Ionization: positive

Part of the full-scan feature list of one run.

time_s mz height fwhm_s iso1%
92 137.964 1.0e1 10 -
93 195.932 1.5e1 6 -
93 133.059 1.0e1 7 -
93 144.960 1.0e1 12 -
94 187.985 1.3e1 8 -
96 316.019 1.6e1 4 -
96 277.033 1.2e1 9 -
97 221.090 9.1e0 9 -
97 178.996 7.1e0 9 -
98 117.963 1.8e1 21 -
98 130.972 1.0e1 4 -
98 161.970 7.1e0 7 -
98 110.008 6.1e0 10 -
99 140.950 1.1e1 9 -
100 146.959 1.4e1 11 -
100 101.098 4.1e0 6 -
101 144.968 1.5e1 6 -
101 103.965 1.1e1 8 -
101 282.993 1.1e1 12 -
101 382.848 1.1e1 9 -
102 223.061 1.4e1 10 -
102 179.072 7.1e0 7 -
103 272.877 9.1e0 7 -
104 298.084 1.9e1 12 -
104 114.958 1.9e1 9 -
105 298.854 8.1e0 10 -
106 100.961 1.2e1 17 -
106 108.966 9.0e0 7 -
106 155.970 7.1e0 17 -
107 146.062 6.1e0 11 -
107 189.041 5.1e0 8 -
108 223.065 1.6e1 9 -
108 128.951 1.4e1 11 -
108 146.962 8.7e0 11 -
108 127.037 8.1e0 7 -
108 128.030 7.4e0 10 -
109 281.048 1.5e1 10 -
110 147.954 1.8e1 18 -
110 116.069 1.7e1 14 -
110 114.954 1.4e1 8 -
110 188.974 8.9e0 7 -
110 119.954 4.1e0 6 -
111 158.006 1.0e1 10 -
111 201.976 9.1e0 11 -
111 126.974 6.1e0 13 -
112 221.087 1.8e1 5 -
112 217.977 1.6e1 4 -
112 223.995 1.1e1 9 -
112 101.509 1.1e1 8 -
113 126.964 6.1e0 10 -
114 236.950 9.1e0 15 -
115 108.965 9.1e0 10 -
116 145.048 1.0e1 10 -
116 187.990 5.9e0 9 -
117 313.909 7.5e0 8 -
118 919.323 9.1e0 7 -
118 108.965 9.1e0 10 -
119 113.970 1.9e1 14 -
119 161.972 9.7e0 22 -
119 100.957 9.2e0 5 -
119 135.967 7.1e0 15 -
120 493.986 7.1e0 6 -
121 956.250 1.3e1 6 -
121 111.018 5.1e0 7 -
122 112.956 8.6e0 8 -
122 144.994 7.1e0 9 -
122 128.031 6.1e0 8 -
123 307.583 1.4e1 10 -
123 110.976 8.1e0 18 -
123 109.968 8.1e0 26 -
124 1225.381 1.4e1 4 -
124 130.968 1.1e1 10 -
124 437.753 5.1e0 5 -
125 178.989 1.3e1 7 -
125 614.192 1.1e1 9 -
125 101.097 6.1e0 6 -
125 149.928 5.3e0 11 -
128 187.977 1.0e1 14 -
128 128.036 5.1e0 8 -
129 119.959 1.1e1 6 -
130 116.954 1.0e1 13 -
130 289.826 3.0e0 8 -
131 127.039 7.1e0 10 -
132 221.090 8.6e0 8 -
134 146.954 1.4e1 5 -
134 155.971 7.1e0 9 -
135 185.986 1.8e1 10 -
136 114.963 1.9e1 7 -
136 386.838 7.1e0 8 -
137 112.956 1.0e1 10 -
139 128.951 1.2e1 19 -
139 300.855 8.1e0 8 -
139 146.963 7.1e0 8 -
139 153.129 5.1e0 8 -
140 126.971 9.4e0 7 -
140 374.858 5.1e0 10 -
141 108.963 1.4e1 9 -
141 188.971 8.8e0 5 -
141 223.993 6.4e0 9 -
141 118.964 6.1e0 9 -
143 100.961 1.3e1 21 -
144 281.050 1.6e1 11 -
144 298.850 9.4e0 11 -
144 159.965 8.1e0 14 -
144 153.962 7.1e0 10 -
145 126.965 8.1e0 6 -
145 156.962 6.1e0 13 -
147 144.994 6.1e0 10 -
147 260.894 5.7e0 6 -
148 382.843 9.1e0 9 -
148 344.872 3.0e0 6 -
149 147.951 1.4e1 10 -
149 130.054 8.7e0 9 -
149 147.075 6.1e0 11 -
150 127.036 1.7e1 7 -
150 155.968 9.9e0 13 -
151 161.972 1.1e1 10 -
151 320.139 6.1e0 5 -
151 211.434 6.1e0 8 -
151 116.073 5.1e0 11 -
151 112.016 4.1e0 10 -
151 523.727 4.1e0 9 -
152 108.515 7.0e0 19 -
154 313.909 8.1e0 6 -
154 147.075 6.1e0 11 -
155 109.968 1.1e1 17 -
156 111.020 1.2e1 4 -
156 386.836 1.0e1 12 -
156 126.977 8.1e0 8 -
157 307.070 1.4e1 7 -
158 113.940 9.1e0 7 -
159 108.961 1.6e1 29 -
159 534.811 4.1e0 7 -
161 391.289 6.1e0 8 -
162 386.827 7.1e0 6 -
163 112.955 1.1e1 12 -
163 190.980 3.0e0 8 -
164 128.952 1.9e1 23 -
164 146.965 5.1e0 8 -
164 108.908 3.0e0 6 -
165 304.857 1.3e1 6 -
165 171.150 6.1e0 9 -
165 199.926 4.3e0 9 -
166 223.987 7.1e0 8 -
166 404.751 4.1e0 10 -
167 258.872 7.1e0 7 -
167 158.006 6.1e0 13 -
167 378.840 6.1e0 9 -
167 166.084 6.1e0 7 -
168 118.963 9.1e0 11 -
168 155.964 7.1e0 8 -
169 297.082 1.6e1 5 -
169 116.069 5.1e0 8 -
170 178.994 9.3e0 13 -
170 108.516 8.1e0 24 -
170 109.513 4.1e0 5 -
171 187.925 7.1e0 13 -
173 114.053 1.9e1 8 -
173 285.904 6.1e0 10 -
174 128.028 5.1e0 11 -
175 298.860 1.5e1 10 -
175 297.867 8.1e0 12 -
178 116.071 3.0e0 7 -
179 377.851 9.0e0 7 -
179 102.505 8.1e0 19 -
179 101.094 7.1e0 11 -
179 188.975 7.1e0 9 -
179 408.755 4.1e0 12 -
180 185.986 1.4e1 6 -
180 112.960 8.1e0 7 -
181 111.019 1.9e1 8 -
181 146.956 1.0e1 12 -
181 156.960 7.1e0 12 -
182 302.860 1.1e1 9 -
182 306.881 1.0e1 12 -
182 187.928 6.0e0 6 -
183 102.971 4.6e0 8 -
184 155.973 8.1e0 6 -
184 258.854 5.1e0 5 -
185 385.845 1.0e1 7 -
185 114.089 4.2e0 8 -
186 108.963 1.8e1 23 -
186 182.963 1.7e1 13 -
188 153.961 1.0e1 17 -
188 147.077 6.0e0 11 -
189 128.950 1.5e1 16 -
189 298.858 1.2e1 10 -
189 161.966 1.1e1 9 -
190 185.984 1.1e1 10 -
191 146.060 1.1e1 8 -
191 124.962 1.1e1 19 -
191 184.926 6.4e0 10 -
192 112.961 1.2e1 10 -
192 103.966 7.1e0 6 -
192 116.975 7.1e0 8 -
193 223.994 9.6e0 6 -
193 113.939 9.1e0 7 -
194 297.086 1.7e1 7 -
194 119.958 1.1e1 35 -
195 155.971 9.1e0 21 -
